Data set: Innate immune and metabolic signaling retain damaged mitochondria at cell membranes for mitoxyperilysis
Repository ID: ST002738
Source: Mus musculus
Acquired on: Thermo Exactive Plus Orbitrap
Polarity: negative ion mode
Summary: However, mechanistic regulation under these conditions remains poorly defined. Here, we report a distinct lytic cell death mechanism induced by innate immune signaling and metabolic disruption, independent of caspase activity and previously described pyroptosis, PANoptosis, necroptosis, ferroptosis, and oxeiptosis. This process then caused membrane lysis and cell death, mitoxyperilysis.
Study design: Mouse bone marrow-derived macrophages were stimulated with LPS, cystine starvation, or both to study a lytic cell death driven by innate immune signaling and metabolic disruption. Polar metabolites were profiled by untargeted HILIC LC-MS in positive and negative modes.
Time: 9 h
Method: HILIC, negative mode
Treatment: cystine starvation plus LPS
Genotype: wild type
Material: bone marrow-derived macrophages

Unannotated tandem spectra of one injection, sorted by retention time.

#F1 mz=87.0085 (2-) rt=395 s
| Ion m/z | Relative intensity [%] |
| :-: | :-: |
| 87.0086 | 100 |
| 83.2223 | 43 |
| 103.5328 | 40 |
| 84.8976 | 40 |
| 89.9636 | 40 |
| 74.4772 | 39 |
| 51.5598 | 35 |
| 73.2671 | 35 |

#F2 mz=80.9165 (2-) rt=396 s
| Ion m/z | Relative intensity [%] |
| :-: | :-: |
| 80.9166 | 100 |

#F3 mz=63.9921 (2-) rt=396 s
| Ion m/z | Relative intensity [%] |
| :-: | :-: |
| 63.9921 | 100 |
| 63.9620 | 1 |

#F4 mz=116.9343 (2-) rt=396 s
| Ion m/z | Relative intensity [%] |
| :-: | :-: |
| 116.9344 | 100 |
| 99.9258 | 76 |
| 73.0291 | 5 |

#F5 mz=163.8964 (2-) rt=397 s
| Ion m/z | Relative intensity [%] |
| :-: | :-: |
| 78.9186 | 100 |
| 61.9878 | 43 |
| 163.8965 | 18 |

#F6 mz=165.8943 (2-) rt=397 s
| Ion m/z | Relative intensity [%] |
| :-: | :-: |
| 80.9166 | 100 |
| 61.9878 | 48 |
| 165.8944 | 22 |
| 79.9571 | 14 |
| 106.9810 | 9 |

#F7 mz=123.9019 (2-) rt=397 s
| Ion m/z | Relative intensity [%] |
| :-: | :-: |
| 123.9021 | 100 |
| 79.9571 | 6 |
| 94.9807 | 2 |
| 95.9802 | 2 |
| 80.9565 | 1 |
| 95.9842 | 1 |
| 115.6746 | 1 |
| 106.8578 | 1 |
| 139.6517 | 1 |
| 102.1485 | 1 |
| 92.8394 | 1 |
| 84.5752 | 1 |
| 115.8890 | 1 |
| 63.1266 | 1 |
| 87.2741 | 1 |
| 67.8642 | 1 |
| 61.6910 | 1 |
| 54.4161 | 1 |
| 72.5985 | 1 |
| 81.4313 | 1 |
| 65.3503 | 1 |
| 63.8019 | 1 |

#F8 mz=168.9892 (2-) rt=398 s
| Ion m/z | Relative intensity [%] |
| :-: | :-: |
| 168.9893 | 100 |
| 91.6327 | 7 |
| 97.6120 | 6 |
| 117.3383 | 6 |
| 144.2985 | 6 |
| 55.1988 | 6 |
| 111.4205 | 6 |
| 109.0861 | 6 |
| 185.2384 | 6 |
| 69.3439 | 6 |
| 71.0485 | 6 |
| 68.7770 | 6 |
| 91.7896 | 6 |
| 129.4146 | 5 |
| 154.5529 | 5 |
| 72.3737 | 5 |
| 69.5832 | 5 |
| 80.5818 | 5 |
| 67.1431 | 5 |
| 64.0623 | 5 |
| 59.8274 | 5 |
| 52.5346 | 4 |

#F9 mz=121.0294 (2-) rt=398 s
| Ion m/z | Relative intensity [%] |
| :-: | :-: |
| 121.0296 | 100 |
| 74.7274 | 2 |
| 60.8870 | 2 |
| 54.1837 | 2 |
| 108.0435 | 2 |
| 68.6070 | 2 |
| 67.0391 | 2 |
| 65.9673 | 2 |
| 53.4835 | 2 |
| 79.7372 | 2 |
| 69.1719 | 2 |
| 74.9617 | 2 |
| 68.2536 | 2 |
| 68.1726 | 2 |
| 62.6078 | 2 |
| 59.6901 | 2 |
| 58.2168 | 2 |

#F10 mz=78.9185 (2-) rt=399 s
| Ion m/z | Relative intensity [%] |
| :-: | :-: |
| 78.9186 | 100 |

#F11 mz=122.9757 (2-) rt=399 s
| Ion m/z | Relative intensity [%] |
| :-: | :-: |
| 122.9758 | 100 |
| 79.9571 | 55 |
| 94.9808 | 51 |
| 64.9698 | 2 |

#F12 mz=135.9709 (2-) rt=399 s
| Ion m/z | Relative intensity [%] |
| :-: | :-: |
| 135.9711 | 100 |
| 109.9421 | 9 |
| 80.9649 | 7 |
| 105.9604 | 2 |

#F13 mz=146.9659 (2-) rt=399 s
| Ion m/z | Relative intensity [%] |
| :-: | :-: |
| 61.9878 | 100 |

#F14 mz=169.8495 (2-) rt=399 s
| Ion m/z | Relative intensity [%] |
| :-: | :-: |
| 169.8497 | 100 |
| 80.9165 | 11 |
| 78.9185 | 3 |
| 141.1654 | 1 |
| 130.0998 | 1 |
| 126.0022 | 1 |
| 114.8999 | 1 |
| 118.7921 | 1 |
| 145.0142 | 1 |
| 123.4148 | 1 |
| 105.8252 | 1 |
| 61.5168 | 1 |
| 139.0961 | 1 |
| 126.1256 | 1 |
| 59.2822 | 1 |
| 106.3318 | 1 |
| 86.2746 | 1 |
| 70.7806 | 1 |
| 119.2905 | 1 |
| 66.6574 | 1 |
| 82.5352 | 1 |
| 69.7067 | 1 |

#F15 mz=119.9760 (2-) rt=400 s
| Ion m/z | Relative intensity [%] |
| :-: | :-: |
| 119.9761 | 100 |
| 79.9571 | 54 |
| 61.9879 | 40 |
| 123.0129 | 2 |
| 96.2261 | 2 |

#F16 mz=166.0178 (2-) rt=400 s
| Ion m/z | Relative intensity [%] |
| :-: | :-: |
| 80.9166 | 100 |
| 166.0184 | 96 |
| 61.9879 | 40 |
| 79.9571 | 12 |
| 106.9807 | 5 |

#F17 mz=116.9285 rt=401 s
| Ion m/z | Relative intensity [%] |
| :-: | :-: |
| 116.9286 | 100 |
| 99.9258 | 11 |
| 73.0291 | 1 |

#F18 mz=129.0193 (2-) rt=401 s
| Ion m/z | Relative intensity [%] |
| :-: | :-: |
| 85.0293 | 100 |
| 129.0194 | 11 |

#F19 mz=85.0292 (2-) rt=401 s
| Ion m/z | Relative intensity [%] |
| :-: | :-: |
| 85.0293 | 100 |
| 91.7994 | 2 |
| 94.7291 | 2 |
| 93.4598 | 2 |
| 62.3647 | 2 |
| 102.0089 | 2 |
| 56.9857 | 2 |
| 64.1061 | 2 |
| 50.6090 | 2 |

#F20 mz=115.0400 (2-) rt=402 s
| Ion m/z | Relative intensity [%] |
| :-: | :-: |
| 71.0498 | 100 |
| 115.0401 | 66 |
| 71.0134 | 16 |
| 97.0295 | 16 |

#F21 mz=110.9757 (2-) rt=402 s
| Ion m/z | Relative intensity [%] |
| :-: | :-: |
| 110.9758 | 100 |
| 79.9570 | 8 |
| 95.9522 | 2 |
| 95.9344 | 1 |
| 80.9649 | 1 |
| 91.6336 | 1 |
| 83.7107 | 1 |
| 127.4108 | 1 |
| 99.4542 | 1 |
| 92.2836 | 1 |
| 61.2645 | 1 |
| 86.6263 | 1 |
| 62.1183 | 1 |

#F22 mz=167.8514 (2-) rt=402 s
| Ion m/z | Relative intensity [%] |
| :-: | :-: |
| 167.8516 | 100 |
| 78.9186 | 16 |
| 91.6327 | 2 |
| 92.1205 | 2 |
| 138.1191 | 2 |
| 102.7020 | 2 |
| 70.6734 | 2 |
| 133.6394 | 2 |
| 104.5154 | 2 |
| 125.9828 | 2 |
| 68.7159 | 2 |
| 51.3199 | 1 |
| 128.2048 | 1 |
| 91.9272 | 1 |
| 78.8725 | 1 |
| 83.3952 | 1 |
| 66.0438 | 1 |
| 83.0978 | 1 |
| 66.1111 | 1 |
| 72.8367 | 1 |
| 59.9710 | 1 |

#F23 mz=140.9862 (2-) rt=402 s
| Ion m/z | Relative intensity [%] |
| :-: | :-: |
| 140.9865 | 100 |
| 59.0133 | 28 |
| 96.9600 | 18 |
| 122.9759 | 13 |
| 68.9977 | 4 |
| 147.5257 | 2 |
| 57.9155 | 2 |
| 105.1180 | 2 |
| 139.1266 | 2 |
| 116.8420 | 2 |
| 111.8451 | 2 |
| 74.0996 | 2 |
| 120.5423 | 2 |
| 77.5769 | 1 |
| 79.2595 | 1 |
| 50.0559 | 1 |
| 70.2073 | 1 |
| 54.1649 | 1 |
| 51.4912 | 1 |

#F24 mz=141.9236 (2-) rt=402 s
| Ion m/z | Relative intensity [%] |
| :-: | :-: |
| 99.9258 | 100 |
| 109.9340 | 64 |
| 141.9236 | 27 |

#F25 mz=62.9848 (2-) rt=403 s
| Ion m/z | Relative intensity [%] |
| :-: | :-: |
| 62.9849 | 100 |
| 62.9921 | 34 |

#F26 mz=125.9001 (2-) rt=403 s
| Ion m/z | Relative intensity [%] |
| :-: | :-: |
| 125.8999 | 100 |
| 56.9797 | 2 |
| 57.9751 | 2 |
| 103.3930 | 2 |
| 119.3393 | 2 |
| 93.1194 | 2 |
| 108.6586 | 2 |
| 64.3869 | 2 |
| 71.8979 | 2 |
| 54.9971 | 2 |
| 71.1519 | 2 |
| 57.0898 | 2 |
| 54.1664 | 2 |
| 62.2720 | 1 |
| 62.2389 | 1 |

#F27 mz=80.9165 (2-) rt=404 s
| Ion m/z | Relative intensity [%] |
| :-: | :-: |
| 80.9165 | 100 |

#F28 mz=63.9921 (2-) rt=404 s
| Ion m/z | Relative intensity [%] |
| :-: | :-: |
| 63.9921 | 100 |

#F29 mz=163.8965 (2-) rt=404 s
| Ion m/z | Relative intensity [%] |
| :-: | :-: |
| 78.9186 | 100 |
| 61.9878 | 37 |
| 163.8966 | 16 |

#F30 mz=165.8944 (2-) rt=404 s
| Ion m/z | Relative intensity [%] |
| :-: | :-: |
| 80.9166 | 100 |
| 61.9878 | 51 |
| 165.8947 | 23 |
| 79.9570 | 11 |
| 106.9809 | 4 |

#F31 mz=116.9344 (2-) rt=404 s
| Ion m/z | Relative intensity [%] |
| :-: | :-: |
| 116.9344 | 100 |
| 99.9258 | 77 |

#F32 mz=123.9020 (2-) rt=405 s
| Ion m/z | Relative intensity [%] |
| :-: | :-: |
| 123.9021 | 100 |
| 79.9570 | 7 |
| 94.9808 | 5 |
| 95.9843 | 5 |
| 139.6767 | 1 |
| 80.9563 | 1 |
| 72.2677 | 1 |
| 91.6324 | 1 |
| 62.2051 | 1 |
| 111.8006 | 1 |
| 82.4204 | 1 |
| 92.5638 | 1 |
| 95.9801 | 1 |
| 77.7457 | 1 |
| 73.9089 | 1 |
| 120.3723 | 1 |
| 82.7351 | 1 |
| 82.0446 | 1 |
| 112.5336 | 1 |
| 57.5780 | 1 |
| 131.1193 | 1 |
| 102.1152 | 1 |

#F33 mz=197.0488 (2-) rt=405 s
| Ion m/z | Relative intensity [%] |
| :-: | :-: |
| 197.0489 | 100 |
| 91.6326 | 4 |
| 94.9808 | 4 |
| 207.9061 | 4 |
| 182.6084 | 4 |
| 79.9570 | 3 |
| 162.8396 | 3 |
| 78.9184 | 3 |
| 66.2563 | 3 |
| 170.5171 | 3 |
| 107.5454 | 3 |
| 139.3765 | 3 |
| 126.4984 | 3 |
| 112.2979 | 3 |
| 65.3659 | 3 |
| 105.8292 | 3 |
| 77.4220 | 3 |
| 101.1590 | 3 |
| 73.9404 | 3 |
| 83.4350 | 3 |
| 66.8685 | 3 |
| 62.7164 | 3 |

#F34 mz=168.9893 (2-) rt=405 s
| Ion m/z | Relative intensity [%] |
| :-: | :-: |
| 168.9895 | 100 |
| 80.9166 | 9 |
| 188.3102 | 8 |
| 166.0730 | 7 |
| 109.6353 | 6 |
| 182.7131 | 6 |
| 63.8304 | 6 |
| 99.8976 | 6 |
| 72.4398 | 6 |
| 63.3848 | 5 |
| 69.0744 | 5 |
| 62.8091 | 5 |

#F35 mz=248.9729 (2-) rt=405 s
| Ion m/z | Relative intensity [%] |
| :-: | :-: |
| 248.9731 | 100 |
| 167.8520 | 8 |
| 169.8496 | 6 |
| 106.6252 | 4 |
| 211.2896 | 4 |
| 175.6012 | 4 |
| 125.8406 | 4 |
| 142.6882 | 4 |
| 96.5826 | 3 |
| 224.2138 | 3 |
| 82.0797 | 3 |
| 90.4042 | 3 |
| 61.4508 | 3 |
| 199.0844 | 3 |
| 141.2173 | 3 |
| 147.2847 | 3 |
| 162.0093 | 3 |
| 208.8772 | 3 |
| 89.1194 | 3 |
| 90.7358 | 3 |
| 60.0135 | 3 |
| 102.4886 | 3 |

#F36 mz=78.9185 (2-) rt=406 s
| Ion m/z | Relative intensity [%] |
| :-: | :-: |
| 78.9186 | 100 |

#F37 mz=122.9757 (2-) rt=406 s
| Ion m/z | Relative intensity [%] |
| :-: | :-: |
| 122.9758 | 100 |
| 79.9571 | 54 |
| 94.9808 | 50 |
| 64.9698 | 2 |

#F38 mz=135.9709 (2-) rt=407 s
| Ion m/z | Relative intensity [%] |
| :-: | :-: |
| 135.9711 | 100 |
| 109.9420 | 9 |
| 80.9649 | 7 |
| 105.9604 | 2 |
| 79.9571 | 1 |

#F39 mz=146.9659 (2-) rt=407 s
| Ion m/z | Relative intensity [%] |
| :-: | :-: |
| 61.9878 | 100 |

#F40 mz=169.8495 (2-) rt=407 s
| Ion m/z | Relative intensity [%] |
| :-: | :-: |
| 169.8497 | 100 |
| 80.9165 | 8 |
| 78.9185 | 6 |
| 174.5074 | 1 |
| 85.1268 | 1 |
| 72.7445 | 1 |
| 82.5113 | 1 |
| 96.1285 | 1 |
| 56.2100 | 1 |

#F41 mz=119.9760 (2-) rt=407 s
| Ion m/z | Relative intensity [%] |
| :-: | :-: |
| 119.9762 | 100 |
| 61.9878 | 59 |
| 79.9570 | 56 |
| 99.6950 | 3 |
| 129.4541 | 3 |
| 105.1272 | 2 |

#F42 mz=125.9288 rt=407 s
| Ion m/z | Relative intensity [%] |
| :-: | :-: |
| 125.9289 | 100 |
| 104.9194 | 2 |
| 66.0240 | 2 |
| 54.0173 | 2 |
| 53.9101 | 1 |

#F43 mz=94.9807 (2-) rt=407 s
| Ion m/z | Relative intensity [%] |
| :-: | :-: |
| 94.9808 | 100 |
| 79.9571 | 26 |
| 91.6333 | 2 |
| 76.9698 | 1 |
| 70.6538 | 1 |

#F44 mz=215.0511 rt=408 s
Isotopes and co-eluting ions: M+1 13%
| Ion m/z | Relative intensity [%] |
| :-: | :-: |
| 215.0515 | 100 |
| 89.9738 | 2 |
| 182.9324 | 2 |
| 196.1637 | 2 |

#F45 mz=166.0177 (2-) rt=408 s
| Ion m/z | Relative intensity [%] |
| :-: | :-: |
| 80.9166 | 100 |
| 166.0184 | 88 |
| 61.9879 | 51 |
| 79.9570 | 13 |
| 106.9808 | 8 |

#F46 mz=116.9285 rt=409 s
| Ion m/z | Relative intensity [%] |
| :-: | :-: |
| 116.9286 | 100 |
| 99.9258 | 10 |
| 73.0291 | 1 |

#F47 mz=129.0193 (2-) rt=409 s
| Ion m/z | Relative intensity [%] |
| :-: | :-: |
| 85.0293 | 100 |
| 129.0195 | 11 |

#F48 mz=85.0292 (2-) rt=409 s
| Ion m/z | Relative intensity [%] |
| :-: | :-: |
| 85.0293 | 100 |
| 59.3940 | 2 |
| 66.6355 | 2 |
| 94.3533 | 2 |
| 101.5665 | 2 |
| 70.6541 | 2 |
| 64.7580 | 2 |
| 68.3336 | 2 |
| 70.0072 | 2 |
| 52.8322 | 2 |
| 102.9275 | 2 |
| 53.9286 | 2 |
| 54.7035 | 2 |
| 64.1324 | 2 |
| 63.0760 | 1 |

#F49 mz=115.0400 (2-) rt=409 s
| Ion m/z | Relative intensity [%] |
| :-: | :-: |
| 71.0498 | 100 |
| 115.0401 | 70 |
| 71.0135 | 25 |
| 97.0295 | 11 |
| 97.9313 | 4 |

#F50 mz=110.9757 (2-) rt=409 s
| Ion m/z | Relative intensity [%] |
| :-: | :-: |
| 110.9758 | 100 |
| 79.9570 | 8 |
| 95.9521 | 1 |
| 80.9648 | 1 |
| 55.5190 | 1 |
| 76.3755 | 1 |
| 114.7770 | 1 |
| 79.2542 | 1 |
| 118.2942 | 1 |
| 52.0998 | 1 |
| 51.5267 | 1 |
| 71.2247 | 1 |
| 51.4229 | 1 |

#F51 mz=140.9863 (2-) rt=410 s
| Ion m/z | Relative intensity [%] |
| :-: | :-: |
| 140.9865 | 100 |
| 59.0133 | 29 |
| 122.9758 | 23 |
| 96.9602 | 20 |
| 80.9166 | 3 |
| 116.4815 | 2 |
| 126.4867 | 2 |
| 91.6339 | 2 |
| 117.3102 | 2 |
| 137.0213 | 2 |
| 115.7997 | 2 |
| 101.8380 | 2 |
| 68.4357 | 2 |
| 60.6098 | 2 |
| 57.7936 | 2 |
| 56.0556 | 1 |
| 70.5137 | 1 |
| 51.1070 | 1 |

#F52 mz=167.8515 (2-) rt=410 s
| Ion m/z | Relative intensity [%] |
| :-: | :-: |
| 167.8516 | 100 |
| 78.9186 | 15 |
| 73.9920 | 2 |
| 128.7968 | 2 |
| 129.3866 | 2 |
| 122.5571 | 2 |
| 185.2175 | 2 |
| 149.4388 | 2 |
| 119.9555 | 2 |
| 165.0747 | 1 |
| 82.4135 | 1 |
| 101.6468 | 1 |
| 182.2309 | 1 |
| 106.6445 | 1 |
| 62.2071 | 1 |
| 61.1275 | 1 |
| 66.9300 | 1 |
| 50.1647 | 1 |
| 62.0345 | 1 |

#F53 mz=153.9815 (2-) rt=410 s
| Ion m/z | Relative intensity [%] |
| :-: | :-: |
| 80.9649 | 100 |
| 153.9818 | 25 |

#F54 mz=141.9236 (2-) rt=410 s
| Ion m/z | Relative intensity [%] |
| :-: | :-: |
| 99.9258 | 100 |
| 109.9339 | 72 |
| 141.9238 | 36 |

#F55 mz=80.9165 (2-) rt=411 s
| Ion m/z | Relative intensity [%] |
| :-: | :-: |
| 80.9166 | 100 |

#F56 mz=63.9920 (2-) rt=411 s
| Ion m/z | Relative intensity [%] |
| :-: | :-: |
| 63.9921 | 100 |

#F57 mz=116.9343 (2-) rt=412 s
| Ion m/z | Relative intensity [%] |
| :-: | :-: |
| 116.9344 | 100 |
| 99.9258 | 73 |
| 73.0291 | 4 |

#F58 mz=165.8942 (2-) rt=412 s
| Ion m/z | Relative intensity [%] |
| :-: | :-: |
| 80.9166 | 100 |
| 61.9878 | 48 |
| 165.8946 | 20 |
| 79.9570 | 4 |

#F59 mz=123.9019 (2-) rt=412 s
| Ion m/z | Relative intensity [%] |
| :-: | :-: |
| 123.9021 | 100 |
| 79.9571 | 7 |
| 95.9841 | 2 |
| 94.9807 | 2 |
| 87.7828 | 1 |
| 80.9566 | 1 |
| 72.7155 | 1 |
| 91.6340 | 1 |
| 112.6285 | 1 |
| 81.0985 | 1 |
| 95.5068 | 1 |
| 62.0676 | 1 |
| 87.0520 | 1 |
| 112.4538 | 1 |
| 66.3252 | 1 |
| 70.9563 | 1 |
| 75.9112 | 1 |
| 54.2628 | 1 |
| 61.7623 | 1 |

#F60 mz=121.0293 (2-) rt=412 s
| Ion m/z | Relative intensity [%] |
| :-: | :-: |
| 121.0296 | 100 |
| 128.0591 | 2 |
| 92.1963 | 2 |
| 122.9109 | 2 |
| 87.8241 | 2 |
| 67.2185 | 1 |
| 56.0653 | 1 |
| 59.9056 | 1 |
| 71.0151 | 1 |
| 61.4685 | 1 |
| 50.1246 | 1 |
| 57.4627 | 1 |
